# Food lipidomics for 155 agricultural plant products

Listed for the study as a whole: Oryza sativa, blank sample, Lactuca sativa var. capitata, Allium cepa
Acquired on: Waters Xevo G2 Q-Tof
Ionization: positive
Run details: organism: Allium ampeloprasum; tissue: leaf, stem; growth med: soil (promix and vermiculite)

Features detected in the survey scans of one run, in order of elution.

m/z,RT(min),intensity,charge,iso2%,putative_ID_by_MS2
1181.7766,7.56,2.1e3,-,-,
1008.8425,7.56,1.9e3,1,-,
444.3781,7.56,1.9e3,-,-,
782.5692,7.56,1.5e3,-,-,
537.4412,7.59,7.6e4,1,8,
536.4354,7.59,7.3e4,-,-,
535.4276,7.59,1.5e4,-,-,
581.4334,7.59,1.4e4,1,10,
553.4375,7.59,8.8e3,1,-,
595.4878,7.59,2.5e3,-,-,
444.3712,7.59,1.9e3,-,-,
1179.7807,7.59,1.7e3,-,-,
995.8610,7.61,3.4e3,1,-,
399.3250,7.61,2.0e3,-,-,
655.5698,7.61,1.6e3,-,-,
868.7370,7.65,7.3e4,1,16,TG 52:6; C55H94O6 [M+NH4]+
909.7667,7.65,6.7e3,1,19,
894.7528,7.67,1.4e5,1,23,
935.7792,7.69,1.2e4,-,-,
937.7914,7.69,3.4e3,1,-,
942.8094,7.72,3.4e3,1,-,
930.8104,7.73,4.5e3,1,-,
856.7291,7.73,3.8e3,1,-,
880.7165,7.77,4.9e4,1,24,
994.8580,7.77,7.5e3,1,27,
921.7420,7.77,7.3e3,1,30,
863.6891,7.77,5.6e3,-,-,
197.0810,7.77,3.1e3,-,-,
971.5922,7.77,2.3e3,-,-,
844.7378,7.80,6.2e3,1,12,
706.6470,7.80,2.5e3,1,-,
766.6468,7.82,4.1e5,1,18,
855.5193,7.82,1.7e4,1,107,
749.6221,7.82,1.2e4,1,17,
771.6051,7.82,5.1e3,-,-,
151.0753,7.82,1.9e3,-,-,
870.7520,7.91,9.6e4,1,19,TG 52:5; C55H96O6 [M+NH4]+
911.7797,7.91,6.5e3,1,-,
875.7072,7.93,2.1e3,-,-,
896.7681,7.96,1.9e5,1,22,TG 54:6; C57H98O6 [M+NH4]+
